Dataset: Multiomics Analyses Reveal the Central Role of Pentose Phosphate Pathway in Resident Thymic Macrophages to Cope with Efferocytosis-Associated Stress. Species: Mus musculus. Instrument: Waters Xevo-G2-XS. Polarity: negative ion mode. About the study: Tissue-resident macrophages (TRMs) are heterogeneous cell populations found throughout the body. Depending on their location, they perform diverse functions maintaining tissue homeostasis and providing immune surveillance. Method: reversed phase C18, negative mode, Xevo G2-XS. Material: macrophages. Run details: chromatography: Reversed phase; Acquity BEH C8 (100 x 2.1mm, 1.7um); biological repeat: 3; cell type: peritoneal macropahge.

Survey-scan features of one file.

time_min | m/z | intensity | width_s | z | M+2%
0.20 | 162.959 | 1.3e3 | 13 | - | -
0.39 | 194.951 | 1.6e3 | 21 | - | -
0.39 | 196.905 | 1.2e3 | 6 | - | -
0.67 | 191.020 | 3.2e4 | 6 | - | -
0.73 | 386.032 | 1.5e4 | 5 | - | -
0.75 | 291.083 | 2.2e5 | 3 | - | -
0.87 | 612.797 | 2.5e5 | 5 | - | -
0.87 | 824.726 | 1.7e5 | 5 | - | -
0.87 | 930.689 | 1.4e5 | 5 | - | -
0.88 | 400.868 | 5.6e5 | 6 | - | -
0.88 | 334.896 | 2.7e5 | 7 | - | -
0.88 | 162.961 | 2.4e5 | 7 | - | -
0.88 | 228.932 | 1.9e5 | 7 | - | -
0.88 | 268.925 | 1.9e5 | 7 | - | -
0.88 | 440.861 | 1.7e5 | 5 | - | -
0.88 | 546.825 | 1.3e5 | 5 | - | -
0.88 | 506.833 | 9.6e4 | 5 | - | -
0.88 | 367.882 | 5.7e4 | 5 | - | -
0.88 | 480.854 | 5.3e4 | 5 | - | -
1.00 | 254.919 | 1.5e3 | 57 | - | -
1.05 | 232.930 | 1.7e3 | 6 | - | -
1.15 | 137.036 | 2.2e4 | 4 | - | -
1.36 | 232.935 | 2.4e3 | 39 | - | -
1.45 | 272.881 | 1.3e3 | 10 | - | -
1.50 | 267.073 | 8.9e3 | 5 | - | -
1.53 | 177.903 | 2.0e3 | 45 | - | -
1.53 | 96.977 | 1.4e3 | 56 | - | -
1.55 | 172.960 | 8.0e3 | 149 | - | -
1.58 | 195.906 | 2.3e3 | 60 | - | -
1.63 | 232.939 | 1.9e3 | 6 | - | -
1.69 | 272.883 | 1.1e3 | 21 | - | -
1.71 | 250.947 | 1.9e3 | 61 | - | -
1.80 | 232.935 | 2.2e3 | 17 | - | -
1.86 | 232.928 | 1.6e3 | 11 | - | -
2.03 | 95.980 | 1.6e3 | 63 | - | -
2.08 | 259.118 | 2.9e3 | 4 | - | -
2.16 | 317.159 | 3.1e3 | 6 | - | -
2.19 | 250.948 | 1.9e3 | 26 | - | -
2.36 | 180.839 | 2.0e3 | 24 | - | -
2.36 | 96.978 | 1.6e3 | 8 | - | -
2.41 | 177.056 | 2.1e4 | 4 | - | -
2.46 | 154.959 | 5.9e3 | 140 | - | -
2.46 | 195.906 | 2.9e3 | 53 | - | -
2.46 | 177.903 | 2.3e3 | 32 | - | -
2.54 | 360.239 | 1.7e4 | 5 | - | -
2.69 | 194.906 | 2.1e4 | 59 | - | -
2.69 | 149.995 | 2.4e3 | 21 | - | -
2.71 | 116.929 | 1.1e4 | 74 | - | -
2.86 | 171.138 | 2.5e3 | 7 | - | -
2.86 | 95.980 | 2.1e3 | 13 | - | -
2.91 | 177.903 | 1.8e3 | 11 | - | -
3.04 | 171.139 | 1.0e5 | 5 | - | -
3.16 | 180.840 | 2.4e3 | 12 | - | -
3.19 | 311.223 | 3.8e3 | 6 | - | -
3.19 | 176.843 | 3.6e3 | 14 | - | -
3.19 | 95.980 | 2.3e3 | 10 | - | -
3.20 | 185.154 | 1.8e4 | 4 | - | -
3.27 | 149.994 | 2.7e3 | 14 | - | -
3.31 | 159.085 | 1.8e6 | 4 | - | -
3.32 | 94.981 | 7.0e4 | 110 | - | -
3.37 | 199.170 | 2.0e5 | 4 | - | -
3.37 | 178.842 | 6.4e3 | 117 | - | -
3.42 | 269.211 | 4.9e3 | 21 | - | -
3.47 | 390.238 | 2.0e4 | 4 | - | -
3.52 | 225.185 | 3.6e4 | 4 | - | -
3.52 | 176.843 | 3.8e3 | 26 | - | -
3.54 | 213.185 | 2.0e4 | 7 | - | -
3.55 | 297.242 | 4.9e3 | 6 | - | -
3.55 | 180.839 | 2.5e3 | 8 | - | -
3.70 | 227.202 | 5.5e5 | 3 | 1 | -
3.79 | 149.994 | 4.4e3 | 27 | - | -
3.80 | 297.153 | 1.4e5 | 6 | - | -
3.80 | 256.236 | 7.6e3 | 12 | - | -
3.85 | 265.148 | 2.0e6 | 5 | - | -
3.88 | 253.216 | 3.0e5 | 4 | 1 | -
3.90 | 241.216 | 2.2e5 | 4 | - | -
3.97 | 311.168 | 5.7e5 | 5 | 1 | -
3.97 | 279.232 | 9.9e4 | 4 | - | -
3.99 | 281.247 | 1.3e4 | 8 | - | -
4.02 | 146.966 | 1.3e4 | 50 | - | -
4.02 | 149.994 | 5.5e3 | 11 | - | -
4.08 | 255.234 | 3.8e6 | 4 | - | -
4.10 | 256.236 | 1.3e6 | 4 | - | -
4.14 | 325.183 | 7.6e5 | 5 | - | -
4.18 | 375.247 | 4.4e6 | 4 | - | -
4.23 | 281.247 | 4.8e5 | 3 | 1 | -
4.30 | 339.199 | 4.9e5 | 5 | 1 | -
4.35 | 269.248 | 1.2e5 | 5 | - | -
4.51 | 146.966 | 1.5e4 | 33 | - | -
4.51 | 325.183 | 7.0e3 | 6 | - | -
4.56 | 283.265 | 4.3e6 | 5 | 1 | 2
4.62 | 325.311 | 3.0e4 | 29 | - | -
4.68 | 282.279 | 1.7e4 | 7 | - | -
5.01 | 339.326 | 2.0e5 | 12 | 1 | -
5.01 | 94.981 | 9.3e4 | 54 | - | -
5.01 | 377.272 | 3.6e4 | 10 | - | -
5.01 | 313.256 | 1.2e4 | 9 | - | -
5.03 | 333.267 | 4.3e4 | 28 | - | -
5.11 | 331.266 | 9.0e5 | 34 | 1 | -
5.13 | 205.159 | 2.1e6 | 3 | - | -
5.19 | 325.183 | 6.9e4 | 55 | - | -
5.19 | 311.168 | 4.7e4 | 59 | - | -
5.19 | 293.178 | 3.7e4 | 19 | - | -
5.21 | 746.513 | 4.2e4 | 12 | - | -
5.23 | 283.263 | 5.5e5 | 5 | - | -
5.23 | 265.147 | 1.5e5 | 56 | - | -
5.23 | 790.538 | 1.4e5 | 19 | 1 | -
5.23 | 766.538 | 8.9e4 | 21 | 1 | -
5.23 | 722.510 | 7.9e4 | 19 | - | -
5.23 | 339.199 | 5.0e4 | 52 | - | -
5.30 | 885.547 | 6.7e5 | 12 | 1 | 18
5.43 | 767.534 | 3.7e4 | 5 | - | -
5.46 | 764.549 | 1.0e5 | 25 | - | -
5.52 | 843.548 | 6.1e4 | 26 | 1 | -
5.54 | 871.579 | 3.0e4 | 21 | - | -
5.56 | 821.563 | 7.0e4 | 24 | 1 | -
5.59 | 795.551 | 2.6e4 | 17 | - | -
5.74 | 149.994 | 6.2e4 | 50 | - | -
5.84 | 293.178 | 3.0e4 | 31 | - | -
5.84 | 158.912 | 7.6e3 | 13 | - | -
5.86 | 135.971 | 1.1e5 | 63 | - | -
5.86 | 266.150 | 1.4e4 | 24 | - | -
5.91 | 146.966 | 9.3e3 | 22 | - | -
5.91 | 297.152 | 8.2e3 | 10 | - | -
5.91 | 326.187 | 7.7e3 | 8 | - | -
5.96 | 443.246 | 2.3e4 | 5 | - | -
6.17 | 178.842 | 2.3e4 | 28 | - | -
6.17 | 118.924 | 1.5e4 | 33 | - | -
6.17 | 176.843 | 1.2e4 | 23 | - | -
6.17 | 180.840 | 7.5e3 | 14 | - | -
6.19 | 116.929 | 9.9e3 | 22 | - | -
6.21 | 134.895 | 1.6e4 | 23 | - | -
6.35 | 146.966 | 1.8e4 | 23 | - | -
6.41 | 194.906 | 3.3e3 | 8 | - | -
6.42 | 253.217 | 8.9e3 | 4 | - | -
6.50 | 96.978 | 2.1e3 | 11 | - | -
6.55 | 180.840 | 2.9e3 | 62 | - | -
6.70 | 118.009 | 3.4e3 | 27 | - | -
6.94 | 406.900 | 1.7e3 | 5 | - | -
6.97 | 194.952 | 3.2e3 | 28 | - | -
7.02 | 162.960 | 2.5e3 | 79 | - | -
7.22 | 194.952 | 2.6e3 | 13 | - | -
7.33 | 99.926 | 1.7e3 | 41 | - | -
7.35 | 162.961 | 1.8e3 | 6 | - | -
7.45 | 196.904 | 1.8e3 | 32 | - | -
7.47 | 272.883 | 1.9e3 | 41 | - | -
7.50 | 194.952 | 1.9e3 | 9 | - | -
7.63 | 180.840 | 1.6e3 | 36 | - | -
7.71 | 194.947 | 1.9e3 | 11 | - | -
7.83 | 146.966 | 1.9e3 | 22 | - | -
7.88 | 194.952 | 1.7e3 | 16 | - | -
8.06 | 272.883 | 1.1e3 | 11 | - | -
8.34 | 196.904 | 1.4e3 | 32 | - | -
8.39 | 162.959 | 1.2e3 | 5 | - | -
8.53 | 194.951 | 1.6e3 | 19 | - | -
8.53 | 96.977 | 1.4e3 | 11 | - | -
